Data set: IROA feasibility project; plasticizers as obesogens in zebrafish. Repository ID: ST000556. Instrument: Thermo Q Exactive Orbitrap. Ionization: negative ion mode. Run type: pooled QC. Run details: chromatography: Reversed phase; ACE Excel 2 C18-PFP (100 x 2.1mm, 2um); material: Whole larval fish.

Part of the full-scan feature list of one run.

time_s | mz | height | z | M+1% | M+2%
479 | 132.044 | 1.2e5 | - | - | -
479 | 333.050 | 1.2e5 | 1 | 7 | -
479 | 167.071 | 1.2e5 | - | - | -
479 | 291.959 | 1.0e5 | - | - | -
479 | 458.140 | 9.9e4 | 1 | 32 | -
479 | 127.040 | 7.8e4 | - | - | -
479 | 183.066 | 7.7e4 | - | - | -
480 | 88.003 | 3.1e5 | - | - | -
480 | 160.842 | 2.9e5 | - | - | -
480 | 341.959 | 2.4e5 | 1 | 14 | 3
480 | 129.019 | 2.3e5 | 1 | 8 | -
480 | 142.066 | 2.2e5 | - | - | -
480 | 233.103 | 1.8e5 | 1 | 9 | -
480 | 323.979 | 1.5e5 | 1 | 13 | 15
480 | 425.012 | 1.1e5 | 1 | 24 | -
480 | 296.979 | 1.0e5 | - | - | -
480 | 164.836 | 9.3e4 | - | - | -
480 | 271.958 | 7.2e4 | - | - | -
480 | 470.068 | 6.5e4 | - | - | -
480 | 347.978 | 1.7e5 | - | - | -
480 | 254.074 | 8.1e4 | 2 | 27 | -
480 | 229.107 | 3.5e5 | 1 | 12 | -
480 | 363.120 | 6.6e4 | 1 | 25 | -
481 | 201.077 | 2.3e5 | 1 | 10 | -
481 | 185.027 | 2.8e5 | 1 | 10 | 5
481 | 92.025 | 7.3e4 | - | - | -
482 | 157.087 | 2.7e5 | 1 | 10 | -
482 | 215.001 | 2.2e5 | 1 | 9 | 5
482 | 121.030 | 1.5e5 | - | - | -
482 | 241.108 | 9.1e4 | 1 | 16 | -
482 | 318.084 | 7.0e4 | 1 | 13 | -
483 | 189.113 | 4.5e5 | 1 | 10 | -
483 | 230.997 | 2.1e5 | 1 | 8 | 10
483 | 357.083 | 6.5e4 | 1 | 18 | -
484 | 241.120 | 3.8e5 | 1 | 11 | -
484 | 258.991 | 2.6e5 | 1 | 10 | -
484 | 151.040 | 8.0e4 | - | - | -
484 | 145.087 | 1.9e5 | 1 | 8 | -
484 | 275.024 | 9.7e4 | 1 | 11 | -
485 | 141.056 | 1.2e5 | - | - | -
485 | 333.050 | 9.3e4 | 1 | 14 | -
485 | 199.058 | 8.2e4 | - | - | -
485 | 339.068 | 7.0e4 | - | - | -
486 | 271.080 | 5.4e5 | 1 | 10 | -
486 | 83.050 | 1.8e5 | 1 | 6 | -
486 | 217.108 | 3.5e5 | 1 | 10 | -
486 | 383.027 | 8.1e4 | 1 | 18 | -
486 | 315.039 | 3.8e5 | 1 | 14 | -
486 | 221.059 | 1.9e5 | 1 | 12 | 31
486 | 321.056 | 1.8e5 | 1 | 12 | -
486 | 371.170 | 1.4e5 | 1 | 24 | -
487 | 141.092 | 5.1e5 | 1 | 8 | -
487 | 231.087 | 3.1e5 | 1 | 11 | -
487 | 243.039 | 7.5e4 | - | - | -
487 | 242.013 | 7.2e4 | - | - | -
487 | 273.008 | 3.7e5 | 1 | 12 | 3
487 | 171.067 | 1.3e5 | 1 | 10 | -
487 | 127.076 | 1.3e5 | - | - | -
487 | 153.019 | 2.6e5 | 1 | 9 | -
487 | 201.077 | 1.4e5 | 1 | 10 | -
487 | 180.066 | 6.5e4 | - | - | -
487 | 157.087 | 3.1e5 | 1 | 9 | -
487 | 243.171 | 2.6e5 | 1 | 13 | -
487 | 401.170 | 7.5e4 | 1 | 28 | -
488 | 225.116 | 2.1e5 | - | - | -
488 | 89.024 | 1.6e5 | - | - | -
488 | 286.089 | 1.1e5 | 1 | 22 | -
488 | 315.106 | 7.0e4 | 1 | 19 | -
488 | 345.041 | 6.7e4 | 1 | 19 | -
488 | 183.066 | 5.6e5 | 1 | 9 | -
488 | 283.069 | 3.7e5 | 1 | 17 | -
488 | 294.107 | 2.4e5 | - | - | -
488 | 243.135 | 1.4e5 | 1 | 14 | 7
488 | 251.053 | 1.2e5 | 1 | 11 | -
489 | 242.997 | 1.1e5 | 1 | 11 | -
489 | 185.027 | 7.2e4 | - | - | -
489 | 261.135 | 4.1e5 | 1 | 15 | 2
489 | 213.018 | 2.1e5 | 1 | 7 | 26
489 | 180.973 | 1.7e5 | - | - | -
490 | 213.963 | 9.0e4 | - | - | -
490 | 230.140 | 5.0e5 | 1 | 14 | -
490 | 201.114 | 2.0e5 | 1 | 13 | -
490 | 158.979 | 9.7e4 | - | - | -
490 | 189.114 | 2.5e5 | 1 | 10 | -
490 | 243.124 | 1.0e5 | 1 | 10 | -
491 | 190.928 | 1.3e5 | - | - | -
491 | 281.150 | 8.8e4 | 1 | 16 | -
491 | 233.006 | 7.1e4 | 1 | 9 | -
492 | 164.927 | 1.8e5 | - | - | -
492 | 190.051 | 6.5e4 | - | - | -
492 | 345.154 | 9.8e4 | 1 | 18 | -
492 | 263.022 | 8.9e4 | 1 | 10 | -
493 | 190.991 | 1.8e5 | 2 | 23 | -
493 | 259.119 | 7.5e4 | 1 | 14 | -
493 | 215.092 | 1.2e5 | 1 | 13 | -
493 | 245.012 | 1.0e5 | 1 | 10 | -
494 | 251.054 | 2.8e5 | 1 | 12 | -
494 | 313.023 | 6.7e4 | 1 | 14 | -
494 | 175.097 | 1.4e5 | 1 | 8 | -
494 | 240.086 | 1.1e5 | 1 | 11 | -
494 | 104.954 | 6.8e4 | - | - | -
495 | 140.072 | 2.1e5 | 1 | 7 | -
495 | 145.087 | 1.5e5 | 1 | 8 | -
496 | 241.107 | 1.1e5 | 1 | 14 | -
496 | 158.082 | 8.9e4 | 1 | 8 | -
496 | 229.107 | 7.4e4 | - | - | -
496 | 229.071 | 6.6e4 | 1 | 12 | -
497 | 185.082 | 1.3e5 | 1 | 11 | -
497 | 146.939 | 1.1e5 | - | - | -
497 | 287.024 | 3.7e5 | 1 | 12 | 4
497 | 261.124 | 1.3e5 | 1 | 20 | -
497 | 164.957 | 6.9e4 | - | - | -
498 | 92.007 | 7.8e4 | - | - | -
498 | 270.989 | 6.9e4 | 1 | 12 | -
498 | 123.044 | 8.2e4 | - | - | -
498 | 182.082 | 6.8e4 | - | - | -
498 | 99.008 | 5.1e5 | 1 | 5 | -
498 | 271.080 | 3.9e5 | 1 | 11 | -
498 | 333.050 | 7.0e4 | 1 | 14 | -
498 | 243.124 | 1.8e5 | 1 | 15 | -
498 | 184.097 | 1.1e5 | 1 | 9 | -
500 | 189.114 | 9.5e4 | 1 | 11 | -
500 | 279.989 | 8.5e4 | - | - | -
500 | 151.040 | 1.2e5 | - | - | -
500 | 429.159 | 1.1e5 | 1 | 22 | -
500 | 107.050 | 9.4e4 | - | - | -
500 | 187.978 | 6.4e4 | 2 | 15 | -
500 | 247.119 | 2.5e5 | 1 | 12 | -
500 | 202.109 | 1.9e5 | 1 | 11 | -
501 | 325.096 | 6.6e4 | 1 | 18 | -
502 | 248.960 | 8.7e4 | - | - | -
502 | 159.102 | 6.8e4 | 1 | 8 | -
502 | 304.914 | 6.7e4 | - | - | -
502 | 231.124 | 6.7e4 | 1 | 15 | -
502 | 215.092 | 1.1e5 | 1 | 11 | -
502 | 194.046 | 7.9e4 | 1 | 11 | -
502 | 102.956 | 1.7e5 | - | - | -
503 | 171.066 | 3.2e5 | 1 | 9 | -
503 | 243.032 | 1.6e5 | 1 | 10 | 5
503 | 127.076 | 1.2e5 | 1 | 8 | -
503 | 290.060 | 9.5e4 | 1 | 13 | -
503 | 242.943 | 2.6e5 | 1 | 5 | -
503 | 137.024 | 1.3e5 | - | - | -
504 | 274.111 | 1.1e5 | - | - | -
504 | 153.019 | 7.4e4 | - | - | -
504 | 322.982 | 2.2e5 | - | - | -
504 | 271.984 | 1.0e5 | - | - | -
504 | 275.114 | 9.0e4 | - | - | -
504 | 240.981 | 7.5e4 | - | - | -
504 | 316.965 | 4.2e5 | 1 | 10 | -
504 | 257.819 | 1.1e5 | - | - | -
505 | 203.082 | 9.1e4 | - | - | -
505 | 172.831 | 8.2e4 | - | - | -
505 | 197.807 | 4.9e5 | - | - | -
505 | 158.847 | 1.9e5 | - | - | -
505 | 171.983 | 1.7e5 | - | - | -
505 | 458.977 | 1.4e5 | - | - | -
505 | 199.805 | 2.9e5 | - | - | -
505 | 166.833 | 1.6e5 | - | - | -
505 | 607.010 | 1.5e5 | - | - | -
505 | 406.067 | 1.2e5 | - | - | -
505 | 243.124 | 3.6e5 | - | - | -
505 | 392.047 | 2.8e5 | 1 | 13 | -
505 | 448.112 | 2.3e5 | - | - | -
505 | 345.924 | 2.0e5 | - | - | -
505 | 600.991 | 1.8e5 | - | - | -
505 | 167.071 | 1.5e5 | - | - | -
505 | 463.072 | 1.2e5 | - | - | -
505 | 457.054 | 2.6e5 | - | - | -
505 | 599.066 | 1.7e5 | - | - | -
505 | 123.081 | 1.6e5 | - | - | -
505 | 91.006 | 1.3e5 | - | - | -
505 | 312.881 | 1.3e5 | - | - | -
505 | 418.067 | 1.2e5 | - | - | -
506 | 436.077 | 2.0e5 | - | - | -
506 | 232.059 | 2.0e5 | - | - | -
506 | 92.025 | 1.9e5 | - | - | -
506 | 221.059 | 1.8e5 | - | - | -
506 | 395.078 | 4.6e5 | - | - | -
506 | 186.738 | 4.0e5 | - | - | -
506 | 195.810 | 3.8e5 | - | - | -
506 | 347.922 | 2.1e5 | - | - | -
506 | 81.952 | 1.1e5 | - | - | -
506 | 203.002 | 1.1e5 | - | - | -
506 | 202.108 | 2.3e5 | - | - | -
506 | 159.102 | 1.2e5 | - | - | -
506 | 161.842 | 9.1e4 | - | - | -
506 | 455.126 | 7.6e4 | - | - | -
506 | 244.966 | 2.6e5 | - | - | -
506 | 170.833 | 1.3e5 | - | - | -
506 | 298.985 | 1.3e5 | - | - | -
506 | 463.067 | 1.0e5 | - | - | -
507 | 315.040 | 3.8e5 | 1 | 19 | -
507 | 85.004 | 2.1e5 | - | - | -
507 | 321.057 | 1.3e5 | - | - | -
507 | 257.819 | 9.1e4 | - | - | -
507 | 464.992 | 8.1e4 | - | - | -
507 | 92.007 | 1.0e5 | - | - | -
507 | 100.004 | 8.9e4 | - | - | -
507 | 246.962 | 7.4e4 | - | - | -
